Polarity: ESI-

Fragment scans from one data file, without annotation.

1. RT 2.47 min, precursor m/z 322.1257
{322.1257, 999}

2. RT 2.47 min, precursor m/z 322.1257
{61.9884, 999}
{158.0822, 422}
{202.0788, 197}
{259.1299, 358}

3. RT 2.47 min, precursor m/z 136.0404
{136.0406, 999}

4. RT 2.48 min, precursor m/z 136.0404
{94.0299, 23}
{136.0408, 999}

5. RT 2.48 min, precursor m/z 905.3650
{905.3651, 999}

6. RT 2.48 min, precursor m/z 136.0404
{94.0299, 22}
{136.0406, 999}

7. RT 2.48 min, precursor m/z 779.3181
{202.0788, 32}
{506.2489, 27}
{566.2706, 23}
{626.2906, 53}
{656.2999, 26}
{686.3120, 174}
{698.3121, 66}
{716.3226, 999}
{717.3253, 71}
{779.3184, 404}

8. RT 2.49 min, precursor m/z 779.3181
{202.0788, 32}
{626.2903, 61}
{656.3015, 29}
{686.3116, 182}
{698.3114, 74}
{716.3222, 999}
{717.3242, 72}
{779.3180, 387}

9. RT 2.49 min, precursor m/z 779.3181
{130.0622, 24}
{202.0788, 31}
{506.2475, 25}
{626.2909, 54}
{656.3008, 27}
{686.3120, 177}
{698.3128, 64}
{716.3225, 999}
{717.3252, 70}
{779.3184, 386}

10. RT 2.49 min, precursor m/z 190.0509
{190.0509, 999}

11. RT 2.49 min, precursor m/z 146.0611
{144.0666, 64}
{146.0612, 999}

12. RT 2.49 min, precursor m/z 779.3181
{202.0788, 38}
{506.2486, 25}
{566.2709, 21}
{626.2917, 55}
{656.3021, 29}
{686.3123, 174}
{698.3126, 71}
{716.3228, 999}
{717.3256, 72}
{779.3187, 350}

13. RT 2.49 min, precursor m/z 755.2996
{752.2992, 999}
{753.3019, 332}
{755.2997, 114}

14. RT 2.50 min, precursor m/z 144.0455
{102.0561, 61}
{144.0455, 999}

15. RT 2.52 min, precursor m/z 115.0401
{115.0401, 999}

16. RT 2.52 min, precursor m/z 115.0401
{71.0139, 999}
{115.0401, 289}

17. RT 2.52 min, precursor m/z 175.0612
{115.0401, 337}
{175.0616, 999}

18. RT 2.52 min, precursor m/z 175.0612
{72.9931, 259}
{85.0659, 120}
{113.0609, 201}
{157.0506, 112}
{175.0634, 999}

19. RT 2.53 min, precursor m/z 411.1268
{411.1269, 999}

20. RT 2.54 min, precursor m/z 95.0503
{95.0503, 999}

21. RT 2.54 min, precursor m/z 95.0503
{93.0346, 230}
{95.0503, 999}

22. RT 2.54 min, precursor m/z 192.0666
{192.0666, 999}

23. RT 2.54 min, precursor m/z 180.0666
{180.0667, 999}

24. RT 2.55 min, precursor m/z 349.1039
{349.1039, 999}

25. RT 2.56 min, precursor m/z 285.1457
{285.1457, 999}

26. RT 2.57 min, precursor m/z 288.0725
{288.0725, 999}

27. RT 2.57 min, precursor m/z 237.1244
{237.1244, 999}

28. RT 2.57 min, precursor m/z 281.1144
{281.1143, 999}

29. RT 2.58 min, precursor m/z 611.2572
{611.2573, 999}

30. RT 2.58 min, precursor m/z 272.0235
{192.0668, 701}
{272.0238, 999}

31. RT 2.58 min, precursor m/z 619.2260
{177.0671, 289}
{202.0788, 57}
{203.0828, 236}
{221.0569, 75}
{265.0833, 563}
{309.1097, 999}

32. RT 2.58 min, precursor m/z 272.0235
{272.0234, 999}

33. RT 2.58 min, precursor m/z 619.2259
{177.0669, 346}
{202.0788, 97}
{203.0825, 256}
{221.0567, 78}
{265.0829, 581}
{309.1093, 999}
{310.1127, 34}

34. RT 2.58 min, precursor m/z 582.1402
{192.0666, 345}
{202.0788, 156}
{272.0235, 999}

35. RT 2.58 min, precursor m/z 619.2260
{177.0670, 357}
{202.0788, 55}
{203.0826, 248}
{221.0567, 86}
{265.0830, 625}
{309.1094, 999}

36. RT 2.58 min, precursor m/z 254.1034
{189.0768, 29}
{254.1034, 999}

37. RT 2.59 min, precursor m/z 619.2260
{177.0669, 346}
{202.0788, 44}
{203.0825, 243}
{221.0567, 76}
{265.0829, 616}
{309.1093, 999}
{310.1118, 31}

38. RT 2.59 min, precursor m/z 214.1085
{214.1085, 999}

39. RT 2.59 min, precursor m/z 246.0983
{242.1032, 112}
{246.0983, 999}

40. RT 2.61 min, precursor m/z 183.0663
{181.0718, 619}
{183.0663, 999}

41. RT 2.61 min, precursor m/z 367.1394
{367.1394, 999}

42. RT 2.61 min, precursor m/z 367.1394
{95.0502, 989}
{183.0662, 999}

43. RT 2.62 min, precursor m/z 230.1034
{129.0560, 889}
{230.1043, 999}

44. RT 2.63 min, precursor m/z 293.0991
{293.0992, 999}

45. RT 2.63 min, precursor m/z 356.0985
{356.0984, 999}

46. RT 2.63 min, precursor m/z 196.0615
{196.0615, 999}

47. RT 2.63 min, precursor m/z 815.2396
{196.0615, 999}
{197.0648, 109}
{199.0612, 45}
{805.2108, 256}
{806.2135, 89}
{807.2089, 96}
{808.2108, 30}
{813.2444, 57}
{815.2396, 904}

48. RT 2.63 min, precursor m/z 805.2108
{202.0788, 52}
{721.2134, 48}
{739.2216, 34}
{751.2235, 170}
{769.2338, 788}
{770.2362, 75}
{805.2101, 999}

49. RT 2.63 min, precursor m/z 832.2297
{202.0788, 250}
{832.2290, 999}

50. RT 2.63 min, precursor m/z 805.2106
{202.0788, 42}
{721.2133, 57}
{751.2238, 184}
{769.2342, 847}
{770.2361, 87}
{805.2104, 999}

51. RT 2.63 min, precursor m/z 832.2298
{202.0788, 163}
{832.2278, 999}

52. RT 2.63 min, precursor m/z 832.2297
{202.0788, 225}
{832.2286, 999}

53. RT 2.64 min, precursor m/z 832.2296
{202.0788, 184}
{832.2275, 999}

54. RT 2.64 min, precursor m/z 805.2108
{803.2167, 78}
{805.2108, 999}

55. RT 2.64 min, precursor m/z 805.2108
{103.9203, 56}
{127.9314, 126}
{129.9232, 53}
{202.0788, 104}
{703.2003, 55}
{721.2119, 88}
{739.2222, 53}
{751.2230, 319}
{769.2336, 999}
{770.2368, 78}

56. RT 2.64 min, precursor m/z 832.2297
{202.0788, 284}
{832.2286, 999}

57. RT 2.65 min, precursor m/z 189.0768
{189.0768, 999}

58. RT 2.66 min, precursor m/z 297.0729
{61.9885, 999}

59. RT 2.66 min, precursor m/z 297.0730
{61.9885, 999}

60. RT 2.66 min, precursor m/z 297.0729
{61.9884, 999}

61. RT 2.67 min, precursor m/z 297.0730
{61.9884, 999}

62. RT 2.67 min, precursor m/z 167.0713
{167.0714, 999}

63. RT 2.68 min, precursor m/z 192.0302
{192.0302, 999}

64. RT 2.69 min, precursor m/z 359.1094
{359.1084, 999}

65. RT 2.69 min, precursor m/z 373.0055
{202.0788, 54}
{251.0024, 107}
{327.0009, 120}
{328.9980, 43}
{354.9957, 170}
{373.0064, 999}

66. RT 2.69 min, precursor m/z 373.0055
{248.0148, 97}
{251.0021, 71}
{327.0004, 115}
{354.9950, 173}
{373.0058, 999}

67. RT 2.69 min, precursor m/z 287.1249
{215.1401, 999}
{287.1241, 456}

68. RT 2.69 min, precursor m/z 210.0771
{210.0772, 999}

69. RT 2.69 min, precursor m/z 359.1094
{359.1094, 999}

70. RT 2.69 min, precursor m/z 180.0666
{180.0667, 999}

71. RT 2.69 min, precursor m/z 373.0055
{202.0788, 78}
{248.0151, 123}
{251.0023, 69}
{327.0007, 126}
{328.9977, 54}
{354.9954, 175}
{373.0061, 999}

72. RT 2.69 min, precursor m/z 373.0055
{202.0788, 55}
{248.0149, 101}
{251.0021, 77}
{327.0004, 125}
{354.9951, 182}
{373.0058, 999}

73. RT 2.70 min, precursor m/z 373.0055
{180.0667, 29}
{181.0717, 941}
{182.0751, 62}
{327.1199, 999}
{328.1234, 154}
{329.1247, 20}
{373.0056, 170}

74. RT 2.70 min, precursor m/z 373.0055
{248.0148, 109}
{251.0021, 76}
{327.0005, 131}
{354.9949, 178}
{373.0058, 999}

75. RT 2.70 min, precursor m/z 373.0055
{328.9976, 303}
{373.0060, 999}

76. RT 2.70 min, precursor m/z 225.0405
{225.0405, 999}

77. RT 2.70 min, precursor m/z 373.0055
{248.0149, 95}
{251.0021, 92}
{327.0005, 124}
{354.9951, 190}
{373.0059, 999}

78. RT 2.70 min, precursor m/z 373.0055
{202.0788, 55}
{248.0150, 106}
{251.0023, 70}
{327.0007, 117}
{328.9978, 46}
{354.9953, 175}
{373.0060, 999}

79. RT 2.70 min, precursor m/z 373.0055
{202.0788, 58}
{248.0150, 112}
{251.0021, 75}
{327.0007, 123}
{354.9952, 185}
{373.0060, 999}

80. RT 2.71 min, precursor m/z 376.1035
{376.1036, 999}

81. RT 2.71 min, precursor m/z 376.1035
{229.0743, 470}
{314.1033, 999}

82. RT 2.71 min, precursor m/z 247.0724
{247.0724, 999}

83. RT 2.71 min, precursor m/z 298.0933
{298.0933, 999}

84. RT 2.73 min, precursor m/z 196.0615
{196.0615, 999}

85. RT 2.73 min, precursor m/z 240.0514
{240.0514, 999}

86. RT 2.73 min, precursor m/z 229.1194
{229.1194, 999}

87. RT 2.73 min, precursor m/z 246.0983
{246.0983, 999}

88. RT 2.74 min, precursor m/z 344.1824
{344.1824, 999}

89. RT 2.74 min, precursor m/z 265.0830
{241.1193, 999}
{265.0830, 511}

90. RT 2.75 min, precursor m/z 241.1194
{241.1194, 999}

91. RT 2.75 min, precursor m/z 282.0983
{122.0604, 355}
{148.0759, 334}
{282.0965, 999}

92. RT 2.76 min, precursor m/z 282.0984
{282.0983, 999}

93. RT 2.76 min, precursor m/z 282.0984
{72.0092, 653}
{122.0614, 567}
{148.0771, 393}
{166.0875, 376}
{176.0719, 329}
{194.1019, 779}
{202.0788, 528}
{220.0982, 309}
{238.1296, 999}
{282.1006, 813}

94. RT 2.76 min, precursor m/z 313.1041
{126.0561, 425}
{269.1147, 207}
{313.1034, 999}

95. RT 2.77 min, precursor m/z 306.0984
{306.0984, 999}

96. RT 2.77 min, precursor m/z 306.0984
{178.0863, 63}
{202.0788, 83}
{220.0967, 124}
{262.1071, 999}
{306.0974, 149}

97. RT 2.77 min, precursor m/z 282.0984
{122.0614, 735}
{148.0770, 651}
{166.0876, 354}
{202.0788, 341}
{282.1019, 999}

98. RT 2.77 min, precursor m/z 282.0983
{122.0601, 293}
{282.0958, 999}

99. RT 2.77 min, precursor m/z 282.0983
{282.0992, 999}

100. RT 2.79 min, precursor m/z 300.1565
{300.1566, 999}
